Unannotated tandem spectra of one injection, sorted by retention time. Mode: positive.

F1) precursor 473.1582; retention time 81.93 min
mass	103.075	104.992	116.968	137.134	153.921	171.834	195.036	217.020	237.083	253.141	311.302	325.156	350.125	360.764	361.157	417.219
I(rel)	8	10	5	3	3	3	67	4	50	3	3	3	3	3	26	100

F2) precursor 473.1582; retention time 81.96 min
mass	194.985	237.006	267.156	287.049	288.882	290.971	303.011	311.163	313.120	319.112	325.156	341.318	361.126	383.285	385.280	388.081	389.090	391.055	399.365	412.261	413.212	414.303	415.262	416.203	417.239	417.857	428.188	430.475	437.506	438.357	445.469	454.316	455.343	456.294	464.944
I(rel)	7	100	4	3	3	2	2	4	3	2	3	5	3	3	5	9	4	7	6	2	16	5	11	3	87	4	3	2	4	2	3	5	36	10	5

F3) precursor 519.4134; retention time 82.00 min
mass	213.127	255.162	311.256	313.268	319.381	349.196	357.302	379.378	389.410	393.339	401.409	429.287	431.423	434.130	435.065	437.224	443.517	445.346	447.427	457.464	459.361	460.553	461.384	462.374	463.524	473.489	475.468	476.437	477.419	483.675	484.446	489.162	501.468	502.437	503.366	511.060
I(rel)	5	6	5	4	6	4	6	5	11	5	4	4	9	14	10	17	5	13	5	11	42	10	35	8	4	5	4	5	10	10	6	5	100	37	9	4

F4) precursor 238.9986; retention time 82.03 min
mass	116.968	117.971	134.979	135.982	138.000	138.984	152.989	156.011	162.000	179.027	180.995	182.154	195.036	196.039	196.169	197.040	239.000
I(rel)	100	44	6	2	28	3	2	2	10	12	13	6	43	84	2	15	6

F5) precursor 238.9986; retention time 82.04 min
mass	124.019	133.051	138.147	178.101	178.997	181.148	182.159	193.199	195.024	196.032	197.024	203.217	220.245	221.151	222.088
I(rel)	2	3	3	6	49	4	7	2	40	100	27	2	4	21	5

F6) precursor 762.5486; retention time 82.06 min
mass	184.004	185.101	429.428	441.104	460.414	506.373	507.223	521.621	569.364	572.569	577.534	607.531	621.802	627.559	631.285	632.595	644.572	661.928	663.506	674.798	677.179	678.093	680.500	681.346	700.688	701.639	702.737	703.452	704.338	705.177	719.658	720.706	726.924	727.656	744.774	745.768
I(rel)	34	8	2	2	3	5	3	3	3	2	5	8	3	3	2	3	3	2	100	3	15	4	6	6	3	3	14	9	12	10	6	3	2	4	32	8

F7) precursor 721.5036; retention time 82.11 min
mass	91.018	106.888	145.977	184.073	185.076	230.164	259.075	353.175	378.293	400.995	420.944	493.254	643.059	683.791	714.950	717.277
I(rel)	4	5	4	100	11	5	4	4	5	11	5	5	5	5	5	5

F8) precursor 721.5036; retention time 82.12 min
mass	184.005	260.051	397.292	415.360	437.219	451.258	460.292	465.381	469.372	485.412	493.263	549.127	571.299	589.471	591.459	595.369	597.576	618.603	635.552	636.424	637.199	639.257	640.094	647.617	659.569	661.459	662.413	663.478	675.464	677.707	678.614	685.662	686.533	702.940	703.684	704.625
I(rel)	29	8	12	9	10	8	8	9	8	13	15	12	8	8	10	10	9	9	10	21	23	25	17	10	12	89	13	38	8	8	8	10	10	35	100	47

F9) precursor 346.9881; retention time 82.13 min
mass	104.992	121.101	161.018	179.928	286.980	319.296	329.170
I(rel)	100	18	21	15	53	19	17

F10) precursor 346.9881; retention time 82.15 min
mass	123.051	161.028	177.141	179.199	187.021	193.241	197.169	204.027	207.075	209.086	210.048	211.070	219.068	220.138	233.046	247.227	259.234	261.181	262.142	265.048	270.127	275.141	283.321	285.228	287.093	289.105	290.238	291.300	301.335	303.239	305.270	311.303	312.197	328.265	329.228	330.228
I(rel)	4	13	7	5	11	5	8	4	7	10	5	3	4	5	5	4	8	4	9	13	4	8	4	5	44	16	5	10	7	8	8	8	6	10	100	12

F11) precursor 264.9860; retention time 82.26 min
mass	221.992	222.976	223.978	224.979	241.988	264.986
I(rel)	9	100	32	4	2	78

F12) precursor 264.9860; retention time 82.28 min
mass	81.030	96.971	105.017	109.011	111.036	123.035	137.071	147.090	149.050	151.051	163.077	165.106	169.070	177.189	179.043	180.203	181.092	183.007	191.085	193.102	203.082	204.128	205.134	206.033	207.093	208.219	209.182	219.267	221.050	222.124	223.071	229.134	237.094	246.216	247.150	248.178
I(rel)	3	4	4	3	3	6	4	3	4	4	5	3	4	7	4	3	5	3	5	3	3	4	20	4	12	3	6	6	6	2	7	8	5	14	100	4

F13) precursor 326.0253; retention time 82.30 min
mass	98.984	141.996	152.062	153.070	215.025	223.994	224.979	228.094	229.100	233.036	249.974	251.047	253.137	266.005	266.987	267.012	267.993
I(rel)	14	2	2	10	4	46	100	3	5	16	16	8	2	12	97	15	7

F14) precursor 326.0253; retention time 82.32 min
mass	123.055	133.081	137.030	163.067	164.183	175.113	177.133	181.113	183.080	193.121	195.142	197.042	221.172	244.969	250.974	253.248	266.078	267.070	268.107	269.154	271.290	281.218	284.220	285.042	291.249	299.211	308.246	309.208	310.216
I(rel)	4	4	5	2	2	2	3	3	3	2	2	10	3	11	31	7	7	100	6	6	2	2	2	6	9	4	9	35	11

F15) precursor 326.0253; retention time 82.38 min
mass	85.989	137.037	139.053	179.051	180.161	181.122	193.159	195.203	209.228	221.161	223.185	226.090	237.221	238.181	241.177	244.019	247.178	248.272	251.191	252.266	263.236	264.273	265.111	266.027	267.082	269.206	280.300	283.238	284.206	289.269	290.289	291.278	298.299	307.281	308.216	309.285
I(rel)	2	3	2	2	3	5	3	3	3	3	3	3	4	2	5	3	2	2	7	4	6	3	12	100	28	3	3	2	5	5	3	2	2	27	49	13

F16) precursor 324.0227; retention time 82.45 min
mass	127.082	137.113	152.097	164.012	169.135	179.118	180.092	206.210	209.120	211.094	218.017	234.226	239.156	242.094	250.159	251.268	252.216	253.223	261.275	262.215	263.924	265.112	266.074	267.250	277.309	278.330	279.248	280.288	281.273	282.166	288.243	289.280	296.366	305.214	306.259	307.206
I(rel)	4	7	6	5	6	14	16	7	6	5	5	4	11	4	5	5	6	5	12	5	100	45	20	10	7	6	5	7	6	14	12	7	11	56	100	36

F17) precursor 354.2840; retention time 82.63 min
mass	103.013	175.060	266.303	267.016	269.134	284.991	294.207	295.213	296.213	311.154	312.154	318.223	336.199	337.209
I(rel)	100	53	2	10	3	3	7	4	4	2	2	3	20	32

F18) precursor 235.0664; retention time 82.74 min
mass	108.926	114.952	116.968	128.968	130.984	132.963	156.999	175.010	179.106	188.143	193.020	216.137	217.195	235.069
I(rel)	4	13	4	2	5	30	26	5	9	2	100	2	2	4

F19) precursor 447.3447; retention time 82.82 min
mass	85.041	99.027	140.986	148.952	289.028	307.142	387.277	429.335	431.211
I(rel)	23	19	79	9	100	36	3	7	5

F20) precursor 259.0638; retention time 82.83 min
mass	104.967	109.073	114.977	138.014	139.058	140.050	147.106	156.117	156.866	161.167	163.161	170.853	173.055	175.118	177.055	184.238	185.078	191.115	195.062	198.151	199.123	200.034	201.110	202.256	203.076	215.112	216.129	217.008	222.082	223.107	229.125	231.056	240.233	241.114	242.045	243.992
I(rel)	3	3	5	4	4	3	12	3	46	5	7	6	9	4	8	6	3	3	4	17	27	13	7	3	5	24	3	100	5	4	6	6	16	71	16	7

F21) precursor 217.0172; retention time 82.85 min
mass	81.112	95.065	105.103	111.021	114.091	115.028	129.045	134.999	142.950	147.039	149.133	155.089	155.947	156.974	157.903	159.029	161.170	171.050	173.125	175.039	175.975	188.172	197.999	199.052	200.002
I(rel)	2	3	3	4	4	7	6	5	4	2	2	27	3	100	4	3	5	2	38	13	6	2	4	58	6

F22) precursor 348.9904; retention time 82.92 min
mass	109.122	149.157	151.138	177.154	181.113	186.938	189.119	191.160	195.151	209.081	211.032	215.072	222.170	232.958	235.104	236.853	260.983	264.059	266.921	273.062	277.300	279.255	289.247	290.266	291.167	292.358	303.228	305.131	306.086	307.217	313.271	321.290	330.283	331.226	332.158	340.294
I(rel)	4	5	5	6	5	4	4	5	4	9	6	5	5	6	5	5	13	6	40	5	5	4	33	7	24	5	7	14	8	17	5	4	11	100	12	8

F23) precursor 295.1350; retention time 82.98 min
mass	123.062	135.072	137.000	149.064	154.970	159.031	163.033	165.066	169.102	177.129	179.043	180.938	188.967	192.000	193.178	197.123	207.131	210.929	219.151	221.110	223.059	233.172	234.172	235.074	236.048	237.038	241.148	249.092	251.018	252.184	253.114	259.204	267.180	276.279	277.141	278.187
I(rel)	5	3	4	5	4	5	4	3	3	4	14	9	2	2	5	3	9	5	3	6	3	4	3	27	3	29	3	9	4	3	8	10	3	6	100	12

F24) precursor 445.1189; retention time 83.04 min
mass	137.039	139.095	181.123	195.050	253.152	307.202	311.270	313.194	333.236	341.069	347.196	359.052	360.078	363.046	371.275	385.081	387.240	403.243	426.402	427.380	429.060	436.768	437.402
I(rel)	2	2	2	3	3	3	2	5	3	6	2	3	3	2	6	11	8	3	4	24	100	15	3

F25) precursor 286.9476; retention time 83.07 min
mass	95.095	104.924	138.995	155.151	157.002	171.097	175.199	177.118	184.121	186.971	189.195	197.107	199.111	205.022	213.241	222.865	225.278	226.116	227.041	228.027	229.022	231.166	241.221	244.122	245.055	251.265	256.170	257.309	268.234	269.160	270.254
I(rel)	2	100	3	4	2	3	5	5	2	6	4	3	3	13	9	5	2	11	24	6	20	2	10	7	5	7	2	3	13	53	9

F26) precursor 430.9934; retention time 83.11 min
mass	97.959	98.984	104.992	109.101	117.986	147.066	149.046	167.010	175.215	184.987	188.194	208.953	210.950	311.294	312.297	341.018	342.017	343.015	349.005	361.026	398.655	418.827
I(rel)	3	100	69	3	2	3	5	3	2	3	3	39	17	55	14	5	9	25	2	8	4	3

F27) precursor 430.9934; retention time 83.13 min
mass	104.953	125.113	195.089	208.890	210.816	217.062	237.026	258.878	275.289	291.055	311.272	312.288	318.884	320.859	341.011	342.111	343.092	345.207	346.081	347.117	349.042	357.204	360.959	369.176	370.186	371.119	372.092	373.140	385.432	386.364	387.193	389.160	395.346	412.276	413.291	414.374
I(rel)	23	6	6	10	9	5	21	7	6	6	100	14	51	95	10	15	42	6	16	7	50	6	8	5	8	47	6	35	5	6	9	8	11	25	90	9

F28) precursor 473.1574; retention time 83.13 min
mass	97.132	103.075	104.992	116.968	142.149	153.054	181.084	195.036	207.103	227.040	237.083	296.944	340.408	352.882	361.157	385.207	417.219	448.330
I(rel)	3	11	14	6	3	3	5	62	4	4	51	6	3	3	32	4	100	3

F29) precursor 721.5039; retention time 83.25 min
mass	109.947	124.101	140.891	184.073	185.076	222.798	313.237	339.983	400.994	477.773	609.700	698.985
I(rel)	4	5	4	100	9	4	4	5	13	5	5	7

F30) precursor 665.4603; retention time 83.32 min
mass	552.437	553.434	580.280	581.236	583.369	591.526	605.365	606.864	607.900	608.630	609.486	629.674	646.823	647.692	648.679
I(rel)	6	16	2	3	3	2	6	6	6	27	100	2	6	22	6

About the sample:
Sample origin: Homo sapiens
MS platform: LTQ Orbitrap Velos
Preparation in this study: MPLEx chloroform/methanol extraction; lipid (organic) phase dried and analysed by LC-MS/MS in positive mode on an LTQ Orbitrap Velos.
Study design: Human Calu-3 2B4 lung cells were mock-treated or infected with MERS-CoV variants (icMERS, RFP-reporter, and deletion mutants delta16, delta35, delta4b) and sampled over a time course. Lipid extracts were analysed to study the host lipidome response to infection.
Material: Calu-3 2B4 cells
Method: lipidomics, positive mode
Time: 0 hours
Treatment: MERS-CoV expressing RFP infection
Study: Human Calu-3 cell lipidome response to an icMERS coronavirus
